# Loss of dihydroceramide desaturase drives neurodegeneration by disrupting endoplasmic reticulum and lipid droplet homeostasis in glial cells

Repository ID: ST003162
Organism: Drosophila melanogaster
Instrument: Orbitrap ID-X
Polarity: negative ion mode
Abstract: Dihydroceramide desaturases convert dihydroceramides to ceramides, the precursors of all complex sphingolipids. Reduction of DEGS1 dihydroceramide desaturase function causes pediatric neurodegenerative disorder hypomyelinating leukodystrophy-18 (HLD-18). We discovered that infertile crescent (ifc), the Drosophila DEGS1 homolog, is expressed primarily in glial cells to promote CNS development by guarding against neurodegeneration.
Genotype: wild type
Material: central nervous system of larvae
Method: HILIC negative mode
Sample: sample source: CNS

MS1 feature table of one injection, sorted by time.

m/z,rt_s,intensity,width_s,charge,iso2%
86.025,560,2.5e3,8,-,-
127.015,560,2.3e3,19,-,-
122.025,560,2.2e3,15,-,-
165.030,560,2.0e3,52,-,-
96.960,562,2.4e4,29,-,-
118.041,562,3.4e3,17,-,-
147.030,562,2.6e3,12,-,-
105.046,562,2.6e3,35,-,-
327.844,562,2.3e3,29,-,-
199.170,562,2.2e3,31,-,-
234.920,562,1.9e3,40,-,-
110.036,562,1.8e3,17,-,-
98.025,564,2.3e4,29,-,-
141.030,564,3.2e3,15,-,-
156.941,564,2.3e3,25,-,-
151.051,564,2.1e3,37,-,-
148.061,564,1.9e3,27,-,-
74.994,565,3.1e3,10,-,-
144.057,565,2.9e3,23,-,-
155.046,565,2.8e3,36,-,-
327.346,565,2.6e3,15,-,-
86.025,565,2.5e3,17,-,-
129.030,565,1.8e3,8,-,-
548.868,567,6.4e3,33,-,-
144.020,567,3.2e3,65,-,-
110.025,567,2.9e3,12,-,-
160.015,567,2.4e3,35,-,-
155.036,567,2.0e3,63,-,-
158.082,567,1.9e3,15,-,-
96.960,569,2.4e4,12,-,-
135.945,569,4.1e3,8,-,-
108.020,569,3.7e3,25,-,-
103.015,569,2.6e3,13,-,-
125.035,571,3.4e3,13,-,-
96.970,573,2.3e4,13,-,-
130.087,573,2.2e4,42,-,-
78.959,573,8.1e3,19,-,-
144.975,573,4.9e3,12,-,-
159.031,573,3.5e3,13,-,-
116.934,573,3.2e3,13,-,-
215.937,573,2.7e3,42,-,-
138.935,573,2.2e3,38,-,-
326.347,573,2.1e3,35,-,-
526.885,575,7.5e3,31,-,-
175.960,575,3.6e3,38,-,-
129.019,575,3.4e3,19,-,-
158.950,575,2.6e3,37,-,-
103.015,575,2.5e3,8,-,-
122.025,575,2.5e3,19,-,-
143.036,575,2.2e3,42,-,-
146.025,575,2.1e3,31,-,-
117.929,575,2.0e3,31,-,-
122.036,575,2.0e3,19,-,-
115.051,575,1.9e3,13,-,-
109.041,577,5.0e3,63,-,-
135.045,579,8.3e3,121,1,-
135.945,579,5.0e3,23,-,-
137.035,579,3.7e3,21,-,-
148.052,579,3.5e3,46,-,-
142.041,579,3.2e3,21,-,-
327.346,579,2.9e3,12,-,-
147.030,579,2.7e3,19,-,-
272.924,579,2.0e3,21,-,-
107.934,581,4.6e3,75,-,-
176.961,581,4.6e3,44,-,-
159.031,581,4.1e3,17,-,-
102.056,581,3.7e3,8,-,-
118.041,581,3.7e3,17,-,-
184.986,581,3.6e3,31,-,-
274.882,581,2.9e3,48,-,-
252.934,581,2.9e3,108,-,-
200.953,581,2.8e3,87,-,-
107.050,581,2.6e3,19,-,-
162.067,581,1.9e3,35,-,-
93.000,583,6.4e3,33,-,-
136.040,583,3.5e3,31,-,-
170.997,583,3.0e3,58,-,-
132.057,583,2.6e3,37,-,-
94.030,583,2.5e3,15,-,-
214.933,583,2.5e3,54,-,-
135.056,583,2.0e3,35,-,-
169.098,583,1.8e3,112,-,-
98.025,585,2.5e4,8,-,-
96.960,585,2.3e4,44,-,-
234.924,585,2.1e4,121,-,-
326.846,585,6.8e3,46,-,-
392.877,585,3.3e3,63,-,-
129.019,585,3.0e3,8,-,-
162.031,585,2.8e3,29,-,-
144.066,585,2.3e3,27,-,-
157.087,585,2.2e3,27,-,-
127.015,585,2.1e3,23,-,-
158.047,585,1.9e3,33,-,-
183.067,585,1.8e3,92,-,-
125.900,587,5.4e3,48,-,-
570.850,587,3.6e3,96,-,-
100.040,587,3.4e3,25,-,-
127.051,587,3.4e3,27,-,-
85.029,587,3.2e3,15,-,-
86.974,587,3.1e3,222,-,-
154.942,587,2.8e3,29,-,-
98.967,587,2.7e3,44,-,-
388.868,587,1.9e3,44,-,-
133.014,587,1.8e3,11,-,-
158.082,587,1.8e3,29,-,-
91.030,588,2.0e4,38,-,-
94.980,588,6.1e3,8,-,-
157.123,588,4.9e3,12,-,-
137.036,588,3.5e3,19,-,-
108.020,588,3.5e3,17,-,-
113.024,588,2.0e3,25,-,-
98.025,590,2.3e4,25,-,-
548.869,590,8.2e3,83,-,-
154.026,590,3.0e3,19,-,-
103.015,590,2.9e3,38,-,-
94.030,590,2.4e3,10,-,-
132.057,590,2.3e3,27,-,-
151.051,590,2.2e3,27,-,-
115.051,590,2.2e3,25,-,-
102.020,592,4.7e3,31,-,-
112.040,592,2.9e3,13,-,-
87.045,592,2.6e3,12,-,-
102.056,594,4.5e3,19,-,-
129.056,594,2.7e3,12,-,-
87.003,594,1.9e3,27,-,-
526.886,596,9.5e3,52,-,-
78.959,596,9.3e3,15,-,-
96.009,596,4.8e3,17,-,-
173.495,596,4.6e3,29,-,-
172.063,596,3.5e3,21,-,-
144.057,596,3.4e3,35,-,-
118.041,596,3.1e3,15,-,-
111.056,596,3.0e3,27,-,-
108.020,596,2.9e3,8,-,-
127.015,596,2.4e3,31,-,-
162.031,596,2.4e3,12,-,-
134.061,596,2.2e3,46,-,-
86.025,596,2.0e3,10,-,-
256.906,596,1.9e3,42,-,-
159.031,598,3.5e3,15,-,-
115.040,598,3.0e3,15,-,-
122.025,598,2.6e3,19,-,-
123.056,598,2.5e3,17,-,-
194.869,598,2.1e3,15,-,-
98.024,600,4.3e3,23,-,-
196.976,600,3.3e3,12,-,-
94.990,600,2.7e3,52,-,-
107.050,600,2.4e3,19,-,-
414.859,600,2.2e3,62,-,-
130.931,600,2.0e3,37,-,-
141.030,602,3.3e3,25,-,-
156.057,602,2.1e3,79,-,-
93.019,604,5.0e3,46,-,-
317.860,604,3.6e3,79,-,-
135.056,604,2.3e3,37,-,-
234.920,604,2.1e3,50,-,-
101.061,604,2.1e3,54,-,-
199.170,604,2.0e3,35,-,-
123.020,604,1.9e3,46,-,-
548.853,604,1.8e3,60,-,-
214.937,606,2.4e4,171,-,-
130.087,606,2.2e4,31,-,-
255.229,606,9.4e3,44,-,-
194.906,606,9.3e3,12,-,-
327.840,606,7.2e3,35,2,-
171.068,606,4.3e3,56,-,-
283.259,606,3.9e3,52,-,-
74.994,606,3.6e3,31,-,-
116.934,606,3.4e3,25,-,-
216.934,606,3.2e3,158,-,-
118.041,606,3.1e3,10,-,-
123.056,606,2.7e3,15,-,-
336.845,606,2.6e3,23,-,-
350.913,606,2.4e3,54,-,-
99.926,606,2.3e3,29,-,-
160.015,606,2.2e3,44,-,-
146.025,606,2.1e3,23,-,-
83.025,608,2.4e4,12,-,-
93.000,608,6.3e3,21,-,-
176.961,608,4.9e3,59,-,-
136.040,608,3.7e3,25,-,-
124.040,608,3.7e3,33,-,-
162.982,608,3.4e3,104,-,-
115.040,608,2.9e3,25,-,-
138.935,608,2.8e3,17,-,-
214.933,608,2.7e3,117,-,-
81.046,608,2.7e3,23,-,-
147.030,608,2.4e3,15,-,-
73.029,608,2.1e3,40,-,-
157.087,608,1.9e3,19,-,-
141.021,610,1.2e4,71,-,-
144.975,610,5.4e3,46,-,-
102.056,610,4.3e3,12,-,-
125.036,610,4.1e3,44,-,-
137.035,610,3.7e3,12,-,-
136.051,610,3.6e3,10,-,-
129.019,610,3.1e3,46,-,-
120.057,610,2.9e3,23,-,-
160.025,610,2.8e3,19,-,-
144.020,610,2.7e3,13,-,-
158.082,610,1.9e3,23,-,-
416.867,610,1.9e3,33,-,-
126.903,612,8.1e3,8,-,-
96.977,612,3.5e3,10,-,-
143.108,612,2.3e3,108,-,-
104.035,612,1.8e3,40,-,-
93.019,613,4.6e3,19,-,-
76.970,613,3.7e3,17,-,-
136.040,613,3.1e3,10,-,-
96.009,615,4.5e3,25,-,-
117.019,615,4.0e3,10,-,-
85.029,615,2.6e3,13,-,-
146.025,615,1.9e3,31,-,-
83.025,617,2.5e4,8,-,-
78.959,617,7.0e3,21,-,-
129.056,617,3.3e3,29,-,-
150.056,617,2.3e3,61,-,-
196.867,617,2.0e3,35,-,-
98.025,619,2.3e4,13,1,-
74.994,619,3.7e3,8,-,-
181.052,619,3.6e3,46,-,-
136.051,619,3.4e3,10,-,-
127.051,619,3.3e3,17,-,-
162.031,619,2.7e3,23,-,-
143.035,619,2.6e3,29,-,-
110.036,619,1.9e3,44,-,-
94.993,619,1.9e3,17,-,-
93.000,621,6.0e3,12,-,-
159.031,621,3.9e3,15,-,-
111.056,621,3.3e3,13,-,-
158.036,621,3.0e3,12,-,-
394.872,621,2.9e3,87,-,-
147.030,621,2.3e3,12,-,-
151.051,621,1.9e3,31,-,-
133.014,621,1.9e3,48,-,-
117.019,623,4.0e3,12,-,-
158.950,623,3.0e3,25,-,-
215.937,623,2.8e3,75,-,-
143.035,623,2.5e3,52,-,-
98.967,623,2.2e3,12,-,-
115.051,623,2.2e3,19,-,-
146.036,623,1.9e3,48,-,-
96.977,625,3.2e3,17,-,-
94.030,625,2.5e3,40,-,-
107.050,625,2.3e3,29,-,-
165.030,625,1.8e3,23,-,-
116.934,627,3.3e3,21,-,-
118.942,627,3.2e3,8,-,-
138.935,627,2.5e3,21,-,-
99.019,629,8.0e3,12,-,-
114.936,629,7.0e3,40,-,-
125.036,629,3.6e3,13,-,-
108.020,629,3.3e3,29,-,-
162.031,629,2.8e3,8,-,-
171.139,629,2.0e3,67,-,-
158.925,629,1.9e3,12,-,-
97.040,631,5.2e3,8,-,-
118.942,631,5.1e3,6,-,-
117.019,631,4.8e3,27,-,-
106.041,631,4.6e3,102,-,-
130.051,631,3.7e3,42,-,-
129.056,631,3.6e3,12,-,-
137.036,631,3.6e3,15,-,-
124.040,631,3.2e3,10,-,-
100.040,631,3.2e3,17,-,-
154.942,631,3.1e3,40,-,-
283.259,631,2.9e3,17,-,-
112.004,631,2.9e3,25,-,-
144.057,631,2.7e3,23,-,-
111.056,631,2.6e3,12,-,-
724.831,631,2.2e3,109,-,-
136.077,631,2.0e3,40,-,-
113.024,631,1.9e3,13,-,-
158.082,631,1.9e3,31,-,-
111.020,633,4.5e3,10,-,-
109.041,633,4.3e3,27,-,-
141.030,633,3.6e3,25,-,-
137.940,633,2.7e3,25,-,-
103.015,633,2.6e3,35,-,-
146.036,633,2.3e3,34,-,-
122.025,633,2.3e3,33,-,-
159.031,635,4.8e3,21,-,-
132.057,635,2.5e3,17,-,-
255.229,637,8.3e3,10,-,-
526.886,637,7.9e3,46,-,-
154.026,637,3.4e3,62,-,-
112.004,637,3.3e3,21,-,-
155.046,637,3.3e3,44,-,-
162.031,637,2.9e3,8,-,-
153.030,637,2.5e3,6,-,-
131.035,637,2.4e3,81,-,-
151.051,637,2.4e3,35,-,-
167.036,637,2.3e3,131,-,-
217.021,637,2.2e3,67,-,-
350.913,637,2.0e3,19,-,-
179.054,637,1.9e3,15,-,-
164.072,638,3.8e3,85,-,-
108.020,638,3.7e3,8,-,-
76.970,638,3.6e3,19,-,-
147.030,638,2.8e3,15,-,-
122.036,638,2.5e3,102,-,-
150.056,638,2.4e3,23,-,-
73.029,638,1.9e3,31,-,-
129.019,640,2.8e3,10,-,-
110.025,640,2.5e3,13,-,-
98.025,642,2.3e4,15,-,-
114.936,642,5.8e3,19,-,-
138.031,642,4.9e3,38,-,-
133.041,642,4.4e3,69,-,-
98.024,642,4.3e3,13,-,-
171.067,642,4.2e3,25,-,-
145.098,642,4.0e3,12,-,-
162.031,642,3.7e3,25,-,-
74.994,642,3.6e3,31,-,-
120.057,642,3.5e3,36,-,-
148.052,642,3.3e3,33,-,-
127.051,642,3.1e3,27,-,-
115.040,642,3.0e3,19,-,-
87.045,642,2.7e3,10,-,-
127.897,642,2.3e3,69,-,-
88.004,644,4.7e3,67,-,-
93.019,644,4.7e3,23,-,-
96.009,644,4.3e3,23,-,-
107.934,644,4.2e3,27,-,-
129.056,644,3.3e3,13,-,-
171.103,644,3.1e3,73,-,-
142.041,644,3.0e3,10,-,-
166.957,644,2.3e3,77,-,-
94.992,644,2.2e3,15,-,-
572.813,644,2.1e3,46,-,-
199.170,644,2.1e3,77,-,-
156.057,644,2.0e3,50,-,-
158.047,644,2.0e3,23,-,-
123.020,644,1.8e3,17,-,-
116.025,646,4.8e3,94,-,-
137.035,646,3.2e3,8,-,-
81.046,646,2.2e3,48,-,-
106.965,646,2.0e3,27,-,-
113.036,648,1.9e4,142,-,-
99.019,648,9.4e3,42,-,-
100.040,648,3.2e3,31,-,-
112.040,648,3.0e3,50,-,-
154.942,648,2.7e3,17,-,-
108.045,648,2.1e3,46,-,-
129.039,648,2.0e3,40,-,-
160.015,648,2.0e3,46,-,-
104.035,648,1.9e3,87,-,-
91.030,650,2.2e4,40,-,-
116.035,650,1.4e4,169,-,-
255.229,650,8.4e3,13,1,-
109.041,650,4.6e3,13,-,-
138.031,650,4.5e3,17,-,-
76.970,650,3.4e3,8,-,-
108.020,650,3.2e3,23,-,-
87.045,650,3.1e3,10,-,-
98.967,650,2.8e3,33,-,-
127.897,650,2.7e3,33,-,-
326.846,650,2.7e3,44,-,-
132.057,650,2.3e3,15,-,-
156.041,650,2.3e3,13,-,-
115.051,650,2.2e3,23,-,-
165.030,650,1.9e3,27,-,-
98.025,652,2.2e4,29,-,-
93.019,652,5.1e3,15,-,-
96.977,652,4.3e3,265,-,-
123.056,652,3.3e3,42,-,-
136.040,652,2.9e3,10,-,-
86.025,652,2.5e3,13,-,-
170.036,652,2.2e3,87,-,-
277.129,652,2.1e3,65,-,-
134.036,652,1.9e3,64,-,-
181.052,654,4.6e3,73,-,-
195.086,654,4.4e3,8,-,-
171.067,654,3.7e3,13,-,-
118.041,654,3.5e3,63,-,-
110.025,654,3.5e3,23,-,-
147.030,654,2.7e3,27,-,-
568.997,654,2.2e3,15,-,-
178.060,656,5.9e3,10,-,-
172.063,656,4.0e3,23,-,-
74.994,656,3.8e3,10,-,-
547.016,656,3.6e3,17,-,-
112.040,656,3.1e3,27,-,-
105.046,656,2.9e3,27,-,-
162.067,656,2.1e3,87,-,-
174.101,656,2.0e3,13,-,-
156.078,658,5.6e3,13,-,-
128.034,658,5.5e3,8,-,-
76.970,658,3.7e3,11,-,-
115.040,658,2.8e3,13,-,-
523.180,658,2.5e3,11,-,-
196.867,658,2.3e3,52,-,-
699.145,658,1.9e3,8,-,-
393.032,658,1.8e3,17,-,-
131.081,660,1.1e4,8,-,-
525.033,660,6.3e3,17,-,-
371.050,660,6.2e3,15,-,-
142.051,660,5.5e3,127,-,-
95.980,660,5.5e3,75,-,-
155.046,660,3.5e3,23,-,-
